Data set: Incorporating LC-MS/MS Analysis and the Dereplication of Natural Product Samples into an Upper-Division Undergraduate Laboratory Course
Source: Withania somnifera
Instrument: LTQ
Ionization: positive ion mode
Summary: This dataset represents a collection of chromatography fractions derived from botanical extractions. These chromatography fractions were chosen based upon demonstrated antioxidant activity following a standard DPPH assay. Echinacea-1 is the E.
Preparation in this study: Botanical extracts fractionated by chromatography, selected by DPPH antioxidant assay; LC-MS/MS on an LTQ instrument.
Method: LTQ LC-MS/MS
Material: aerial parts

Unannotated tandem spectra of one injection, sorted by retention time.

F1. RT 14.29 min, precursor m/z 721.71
699.57:100
703.20:86
685.12:46
675.07:42
615.43:38
704.10:38
327.31:35
677.43:32
448.37:32
625.03:28
658.54:27
415.32:24
239.11:24
655.55:22

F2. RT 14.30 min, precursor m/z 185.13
138.95:100
185.05:85
143.89:68
120.94:63
167.03:60
157.06:47
143.08:33
140.81:22
148.93:21
170.12:14
97.05:13
68.91:11
124.91:10
107.06:9

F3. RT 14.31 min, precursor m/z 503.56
280.96:100
485.25:90
459.40:50
488.64:47
494.44:35
486.16:33
491.33:27
305.19:26
481.79:26
323.29:23
415.04:22
467.52:21
225.11:20
220.06:20

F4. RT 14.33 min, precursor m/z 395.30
377.09:100
386.08:72
275.14:49
395.15:36
337.46:35
367.19:33
350.54:31
335.18:30
386.79:27
300.21:26
233.04:23
263.19:22
347.18:21
203.03:21

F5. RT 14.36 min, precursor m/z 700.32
682.25:100
636.43:49
602.46:44
584.42:24
263.18:11
654.23:10
566.40:9
281.22:9
620.48:9
299.17:7
538.35:6
685.74:6
520.43:6
397.14:6

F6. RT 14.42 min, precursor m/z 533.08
518.57:100
515.05:88
503.63:68
517.39:65
511.70:52
491.79:51
524.79:45
523.66:44
515.74:37
291.87:37
437.36:36
481.43:36
514.16:35
487.25:35

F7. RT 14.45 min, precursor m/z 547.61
518.03:100
529.27:91
524.88:76
532.78:73
503.25:67
538.48:65
481.27:57
539.20:55
511.73:54
530.26:52
362.32:51
501.18:51
408.19:49
365.13:48

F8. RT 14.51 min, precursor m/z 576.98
559.33:100
562.24:74
558.51:70
531.06:63
540.40:60
532.89:55
541.44:48
516.39:44
548.19:36
430.24:34
347.34:33
542.49:33
560.23:32
567.61:32

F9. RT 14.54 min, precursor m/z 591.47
547.19:100
555.22:83
577.32:73
523.69:59
199.03:57
177.24:53
570.91:53
429.29:52
569.46:44
489.52:40
545.28:36
579.49:36
578.22:35
572.90:35

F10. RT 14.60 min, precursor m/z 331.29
331.22:100
313.16:14
273.19:14
295.07:4
321.66:4
287.09:4
293.94:4
289.05:2
133.00:2
257.93:2
314.11:2
270.44:2
212.97:2
274.22:1

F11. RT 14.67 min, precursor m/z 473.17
455.32:100
437.25:88
419.29:39
283.17:36
301.19:15
401.33:15
265.08:13
373.40:8
325.25:7
391.34:6
267.25:5
251.09:5
307.19:5
409.20:5

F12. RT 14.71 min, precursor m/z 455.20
437.36:100
419.25:85
283.14:26
401.36:18
265.25:17
409.25:12
391.34:10
445.92:5
285.16:5
267.15:5
373.17:4
307.29:4
355.42:4
393.22:4

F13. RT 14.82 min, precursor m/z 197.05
178.95:100
135.01:59
161.01:14
106.96:6
132.93:3

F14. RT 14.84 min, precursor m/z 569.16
397.07:100
317.18:11
299.19:11
379.23:10
281.12:8
471.31:6
453.29:6
417.44:5
533.12:3
489.06:3
569.49:3
435.25:3
263.19:3
551.40:3

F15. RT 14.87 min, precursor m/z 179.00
160.94:100
133.03:76
106.95:54
136.85:23
137.93:23
92.99:15
150.98:14
134.99:13
121.00:13
122.97:11
119.01:6
108.96:5
90.87:4
94.87:4

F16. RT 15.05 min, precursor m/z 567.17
361.12:100
513.23:100
263.15:65
549.18:57
235.13:55
397.25:49
415.29:48
281.17:46
433.27:36
451.17:30
299.24:26
399.30:17
378.96:16
405.22:15

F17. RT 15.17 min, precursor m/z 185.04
167.01:100
138.98:71
157.04:59
185.04:52
120.92:28
143.82:21
170.09:20
143.07:20
126.97:18
162.06:15
176.52:13
163.81:11
83.11:11
106.82:10

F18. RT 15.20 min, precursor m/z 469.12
299.12:100
281.12:31
451.29:27
433.35:25
425.06:9
263.15:8
253.15:5
415.35:5
405.27:4
407.13:3
423.40:3
235.05:3

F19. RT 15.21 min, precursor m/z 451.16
281.12:100
263.09:36
433.23:22
415.33:11
397.20:7
279.21:4
405.41:3
235.11:2
387.09:2
197.07:2
393.10:2

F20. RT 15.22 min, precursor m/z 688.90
629.29:100
630.31:60
647.09:26
670.40:25
509.30:21
631.40:16
671.41:16
608.43:15
665.58:13
652.19:12
612.29:11
430.41:10
556.87:9
620.45:8

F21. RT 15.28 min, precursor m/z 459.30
423.24:100
269.13:72
405.35:53
287.14:40
441.25:24
251.16:22
253.14:13
387.30:9
293.28:9
311.26:7
359.29:6
377.34:3
273.20:3
279.04:3

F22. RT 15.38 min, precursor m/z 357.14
268.97:100
267.03:25
268.05:17
287.00:9
339.25:7
341.09:5
312.64:2
254.10:2

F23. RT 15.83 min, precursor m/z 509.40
491.34:100
258.14:59
463.26:54
344.17:31
447.33:30
477.39:28
415.08:21
451.59:18
386.97:17
290.20:15
500.44:14
421.43:10
497.04:10
461.51:9

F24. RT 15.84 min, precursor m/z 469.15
281.08:100
451.16:100
299.15:88
433.32:34
263.14:31
415.30:22
301.08:21
283.10:12
345.29:11
425.22:8
397.32:7
377.18:7
235.13:6
387.25:6

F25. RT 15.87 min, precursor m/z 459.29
423.25:100
269.15:66
405.34:44
287.20:43
441.18:32
251.23:20
253.21:14
387.27:13
359.28:9
293.29:5
271.20:5
369.26:4
311.33:4
199.18:4

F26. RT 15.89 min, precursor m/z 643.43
581.59:100
625.48:92
611.21:61
578.99:52
621.19:52
615.67:50
463.43:40
643.33:39
511.39:35
481.20:34
599.11:34
480.15:32
469.28:31
523.63:29

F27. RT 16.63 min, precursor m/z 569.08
417.27:100
435.26:87
361.06:67
471.22:59
399.18:59
533.23:52
551.31:47
397.13:41
389.20:41
497.30:39
515.26:38
453.36:37
407.35:34
425.64:32

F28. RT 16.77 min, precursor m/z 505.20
335.15:100
317.07:19
469.24:12
487.41:11
281.10:8
451.34:6
486.70:6
441.25:4
433.26:4
299.13:3
415.28:2

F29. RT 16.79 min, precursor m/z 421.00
403.21:100
393.37:29
263.18:21
307.19:19
249.11:18
267.26:17
385.35:16
293.18:14
207.12:14
245.23:12
375.06:12
221.02:11
261.13:11
213.22:10

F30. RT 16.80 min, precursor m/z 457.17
421.31:100
439.29:48
403.28:28
293.24:8
385.28:7
173.05:5
375.32:5
267.21:5
307.19:4
249.11:3
281.09:2

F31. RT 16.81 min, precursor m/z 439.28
421.31:100
403.28:23
311.17:11
393.38:9
249.14:4
385.35:4
285.25:3
283.03:2
293.18:2
267.23:2
281.19:2
351.41:2

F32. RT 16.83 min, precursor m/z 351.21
333.26:100
293.17:46
195.05:29
315.28:16
263.34:14
281.21:14
291.20:12
221.15:9
173.30:6
237.18:6
227.29:6
212.94:6
323.16:5
279.02:5

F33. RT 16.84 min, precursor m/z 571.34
399.09:100
398.19:23
397.35:14
381.22:11
317.17:11
299.17:7
281.27:7
553.32:7
319.17:6
301.27:6
453.33:5
455.32:4
491.25:4
380.40:4

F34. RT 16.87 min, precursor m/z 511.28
493.32:100
453.49:13
502.39:11
474.96:8
465.31:7
397.29:6
442.96:6
451.08:6
423.47:5
222.25:5
467.54:5
399.79:5
364.26:5
248.20:5

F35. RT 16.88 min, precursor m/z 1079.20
591.24:100
609.07:75
981.54:50
963.64:48
493.37:17
511.30:15
421.36:13
1016.41:12
933.72:11
997.85:10
439.50:10
510.44:10
914.16:9
927.64:9

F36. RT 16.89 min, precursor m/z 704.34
583.13:100
606.82:70
622.17:55
686.35:54
498.46:44
491.49:34
616.44:32
591.72:31
461.11:29
660.57:29
383.21:28
587.53:26
662.85:26
600.27:25

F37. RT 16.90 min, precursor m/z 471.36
299.16:100
281.19:60
453.23:54
435.33:40
417.26:12
399.33:10
407.36:8
253.20:6
427.09:6
221.12:6
389.33:5
255.16:4
194.95:4
323.22:4

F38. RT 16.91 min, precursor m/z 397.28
379.25:100
317.18:86
281.13:84
299.12:49
263.19:22
147.06:12
361.20:9
353.23:5
295.29:3
253.17:3
351.26:3
225.05:3
235.07:2
211.10:2

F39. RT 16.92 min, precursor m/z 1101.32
613.19:100
856.67:41
817.04:29
1033.83:24
446.18:23
969.99:20
1073.65:19
494.42:18
1056.55:15
531.39:13
611.55:12
476.47:10
551.49:10
982.82:9

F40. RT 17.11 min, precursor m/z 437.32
419.26:100
401.23:92
265.10:61
267.19:28
183.03:26
373.33:26
383.29:19
197.01:16
171.04:14
347.37:12
251.21:11
223.00:10
437.32:10
291.22:8

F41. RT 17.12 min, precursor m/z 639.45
639.41:100
477.42:44
607.34:23
621.46:20
459.28:15
624.41:11
622.50:8
478.33:7
595.31:4
579.76:4
202.98:3
581.19:3
409.22:3
484.39:3

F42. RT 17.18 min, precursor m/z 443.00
407.24:100
425.39:84
424.50:19
197.22:18
389.34:13
295.01:12
253.31:10
368.87:10
211.22:9
267.16:9
263.23:9
371.20:8
287.32:6
381.49:6

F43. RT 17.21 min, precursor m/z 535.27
363.18:100
265.11:59
409.28:53
419.19:45
437.27:41
401.35:30
391.41:25
373.39:19
517.22:19
455.56:14
499.33:10
239.15:9
267.37:8
383.30:7

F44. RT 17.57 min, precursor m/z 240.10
108.88:100
182.99:85
240.18:67
94.99:64
122.82:20
165.15:15
80.93:15
82.89:14
212.24:8
84.89:6
96.88:6
193.37:5
222.17:5
70.91:4

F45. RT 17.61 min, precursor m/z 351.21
333.26:100
293.16:44
195.17:33
291.21:23
225.20:19
315.20:16
321.54:10
263.14:9
318.25:8
253.26:6
220.96:6
307.01:6
193.00:6
122.86:5

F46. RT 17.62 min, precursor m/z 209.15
153.02:100
181.09:24
124.98:21
166.99:11
191.11:10
134.94:10
209.17:9
111.01:6
177.08:6
148.96:6
108.96:6
96.69:5
106.95:5
167.97:5

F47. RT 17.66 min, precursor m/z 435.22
265.13:100
417.33:48
399.29:40
263.14:32
371.28:15
197.07:7
381.36:6
223.00:5
283.18:4
289.28:4
211.11:4
183.01:4
171.05:3
221.06:3

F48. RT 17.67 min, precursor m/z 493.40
475.29:100
431.24:42
457.42:28
476.51:21
447.25:18
413.41:15
373.62:15
405.23:12
433.42:11
335.49:7
435.18:7
493.27:7
162.93:7
375.35:7

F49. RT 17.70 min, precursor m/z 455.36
267.07:100
211.07:95
437.33:27
419.16:10
399.23:6
285.22:4
339.04:4
397.14:4
212.17:4
268.18:4
381.31:4
395.23:3
411.07:3
245.26:3

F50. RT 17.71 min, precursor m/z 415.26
227.05:100
397.24:98
170.94:23
245.12:5
124.93:4
153.00:2
326.93:2

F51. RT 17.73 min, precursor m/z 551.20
493.37:100
491.33:62
263.12:38
361.00:27
497.26:20
533.46:20
235.12:20
515.25:18
281.16:12
388.93:10
389.58:9
417.38:9
237.22:7
277.55:5

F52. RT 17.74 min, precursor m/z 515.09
263.23:100
417.22:96
389.13:88
235.11:78
435.15:44
361.01:22
399.22:12
497.36:7
245.06:6
237.13:5
289.24:4
281.01:4
301.28:3
457.20:3

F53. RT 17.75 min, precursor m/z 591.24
493.34:100
431.34:18
511.30:16
449.26:15
475.28:5

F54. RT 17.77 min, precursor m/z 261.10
260.99:100
243.11:70
206.21:20
216.99:17
203.00:15
201.00:14
219.82:13
175.87:13
233.15:12
179.09:11
205.20:9
246.15:7
228.96:6
232.37:5

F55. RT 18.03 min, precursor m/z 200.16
200.17:100
158.89:27
70.90:22
84.91:12
172.03:3
101.00:3
102.00:2
171.33:2
182.13:2
179.24:2
87.89:2
153.90:2
154.97:2
130.09:1

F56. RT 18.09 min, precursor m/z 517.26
235.10:100
263.16:94
389.11:84
417.18:73
419.08:68
391.25:65
437.10:36
264.17:34
236.15:33
265.16:32
435.22:23
237.23:23
363.17:20
401.26:17

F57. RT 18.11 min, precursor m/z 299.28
281.12:100
239.04:23
211.05:13
263.24:6
235.18:4
221.12:4
175.00:3
253.15:2

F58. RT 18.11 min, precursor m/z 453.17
435.15:100
299.16:56
417.29:25
281.19:21
237.18:16
263.10:9
399.17:5
391.03:4
389.27:4
407.31:3
297.20:3
267.05:2
353.40:2

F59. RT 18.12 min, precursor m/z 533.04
453.20:100
435.33:35
417.21:17
515.22:15
263.16:9
361.08:7
281.19:6
423.13:6
399.22:5
299.28:5
379.23:5
407.46:3
261.29:3
487.28:2

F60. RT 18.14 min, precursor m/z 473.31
283.14:100
282.12:85
281.14:55
300.10:46
301.09:46
437.33:32
299.06:16
419.31:14
455.35:10
175.00:8
175.93:7
391.33:7
343.27:5
265.24:5

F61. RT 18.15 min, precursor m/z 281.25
237.06:100
263.11:22
235.09:11
196.05:9
253.17:8
221.15:6
264.99:5
197.10:4
248.13:4
281.17:4
245.24:4
193.06:3
239.08:3
181.15:3

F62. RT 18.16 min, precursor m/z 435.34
417.35:100
281.09:95
237.16:73
263.12:70
399.34:24
389.35:17
265.13:15
391.30:15
307.08:7
289.26:4
371.33:4
283.18:3
235.07:3
375.14:3

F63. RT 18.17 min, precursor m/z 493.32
475.33:100
449.36:12
431.32:10
493.27:10
457.33:5
447.29:5
421.54:5
393.24:3
439.19:3
434.37:2
408.44:2

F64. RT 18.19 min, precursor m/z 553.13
483.33:100
493.34:43
391.30:27
443.36:17
535.35:17
362.17:11
534.42:10
263.16:9
363.16:9
499.19:7
495.43:7
235.20:6
417.52:6
281.22:6

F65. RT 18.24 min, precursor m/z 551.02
493.38:100
263.19:31
497.31:23
533.26:23
417.30:22
361.08:18
281.09:18
235.15:17
515.24:16
389.20:12
399.25:11
435.27:8
298.86:7
471.46:6

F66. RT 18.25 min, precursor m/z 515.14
263.05:100
417.12:81
389.08:80
235.06:78
435.07:43
361.19:21
399.20:11
497.23:7
245.11:7
237.15:5
281.12:4
343.18:4
289.14:3
391.35:3

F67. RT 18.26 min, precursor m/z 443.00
407.35:100
425.34:67
424.40:28
389.39:18
253.48:15
247.16:10
270.69:9
396.50:8
405.02:8
227.19:8
397.12:7
295.37:7
399.41:6
327.42:6

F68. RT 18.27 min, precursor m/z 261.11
261.08:100
243.24:82
138.90:66
205.18:47
233.25:33
245.97:21
177.28:19
217.03:19
189.13:19
231.23:18
225.08:17
240.20:16
203.28:14
214.94:12

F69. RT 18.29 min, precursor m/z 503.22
331.11:100
313.24:62
295.28:23
467.31:12
485.23:12
281.20:11
449.38:8
417.33:8
435.22:8
287.10:5
399.29:4
263.11:4
201.11:4
409.31:4

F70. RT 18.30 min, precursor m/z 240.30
183.05:100
108.99:77
94.92:74
240.13:69
222.11:46
82.93:17
212.17:17
80.94:12
165.10:11
122.84:11
97.00:10
84.96:7
164.00:6
194.12:5

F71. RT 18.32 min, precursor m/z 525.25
525.53:100
507.33:94
483.62:47
489.24:25
481.51:23
365.35:22
484.30:21
279.46:17
306.29:17
479.02:16
490.42:16
467.35:16
453.26:14
367.29:10

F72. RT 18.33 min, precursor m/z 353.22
335.35:100
194.97:13
235.09:11
321.15:10
307.16:8
295.25:8
293.18:8
225.10:7
265.13:5
237.28:5
325.16:5
353.01:5
121.08:4
329.80:4

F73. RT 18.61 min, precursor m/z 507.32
335.07:100
281.21:29
317.24:12
377.22:7
471.35:7
435.30:6
489.18:5
417.24:5
453.18:5

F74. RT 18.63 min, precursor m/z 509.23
337.13:100
281.13:33
319.21:11
336.28:11
473.16:7
491.27:6
417.36:6
379.26:5
435.26:5
455.20:5
282.21:4
335.09:4
389.40:3
283.28:3

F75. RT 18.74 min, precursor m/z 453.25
281.11:100
299.09:81
435.21:27
417.30:19
263.22:18
175.02:6
389.29:5
407.25:5
285.28:5
399.34:4
197.07:4
409.25:4
253.15:3
283.20:3

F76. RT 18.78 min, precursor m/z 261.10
243.13:100
261.05:99
138.99:16
122.17:14
133.06:12
246.30:12
201.23:11
217.04:10
163.04:9
244.91:7
233.09:7
242.20:7
229.11:6
219.04:6

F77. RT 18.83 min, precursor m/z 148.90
120.94:100
106.99:87
92.98:73
148.95:67
130.62:56
104.87:25
132.93:15
81.05:9
78.78:7
70.92:6
105.87:4
56.97:4
127.90:3
131.27:3

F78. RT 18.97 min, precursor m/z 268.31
268.25:100
253.06:92
250.09:78
94.90:72
108.86:71
211.10:70
80.80:58
251.99:48
122.96:39
137.11:24
97.00:23
240.18:17
193.13:15
85.17:13

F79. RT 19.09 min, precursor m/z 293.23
275.18:100
235.21:73
251.12:24
233.07:20
222.12:18
247.22:14
251.76:13
239.23:13
194.89:12
122.79:11
237.12:11
264.97:10
221.00:10
278.55:9

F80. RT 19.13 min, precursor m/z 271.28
209.12:100
152.94:48
253.18:24
149.14:24
197.13:16
111.01:10
191.12:7
139.02:7
134.93:7
163.11:6
106.82:6
96.97:6
136.95:6
120.96:6

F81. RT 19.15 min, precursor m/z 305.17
249.04:100
305.13:22
192.95:19
231.03:16
176.96:8
233.03:8
287.25:7
174.98:5
259.14:2

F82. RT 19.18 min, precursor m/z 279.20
200.93:100
279.07:61
202.02:15
261.19:7
221.02:3
218.93:3

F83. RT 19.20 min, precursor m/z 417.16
263.15:100
399.38:23
245.11:19
289.22:13
381.29:5
343.30:4
371.24:3
271.19:3

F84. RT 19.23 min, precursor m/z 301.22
240.21:100
283.11:91
301.12:31
271.15:27
255.12:24
243.07:20
273.17:19
265.02:18
231.27:17
173.20:14
241.19:13
185.04:11
260.13:10
244.00:8

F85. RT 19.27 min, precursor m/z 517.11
363.17:100
499.31:70
419.27:67
265.18:41
437.13:31
401.22:25
498.59:16
247.16:12
237.17:7
389.12:7
391.25:7
457.24:7
291.09:7
263.14:5

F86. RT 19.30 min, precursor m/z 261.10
261.20:100
243.13:61
204.99:20
233.19:16
200.93:9
133.05:9
245.93:8
122.91:8
220.11:8
165.23:7
217.05:7
191.04:5
225.09:5
215.03:5

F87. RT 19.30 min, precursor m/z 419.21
265.10:100
237.11:68
401.24:44
197.01:33
291.29:15
251.19:10
223.08:8
373.26:8
305.33:7
383.28:7
391.32:5
263.28:4
277.24:4
211.11:4

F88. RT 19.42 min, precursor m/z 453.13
263.11:100
435.29:64
417.21:42
399.29:22
389.26:11
281.15:9
271.07:6
434.67:6
391.45:6
289.16:5
221.14:5
283.19:5
395.32:4
291.23:4

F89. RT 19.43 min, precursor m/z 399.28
245.09:100
381.39:14
289.20:10
230.08:7
371.38:7
380.61:6
271.20:6
246.14:5
231.16:4
205.10:3
325.21:3
263.25:3
357.15:2
249.08:2

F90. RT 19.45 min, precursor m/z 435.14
263.14:100
417.30:58
281.05:11
399.26:11
289.23:10
279.19:4
389.32:3
245.12:3
307.16:3
371.30:3
265.12:2
381.24:2
305.16:2
283.24:2

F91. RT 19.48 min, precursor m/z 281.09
263.05:100
196.12:32
248.05:23
253.18:18
265.02:17
187.07:17
195.29:12
221.16:11
181.03:10
174.98:7
235.14:7
245.07:6
213.08:6
281.19:5
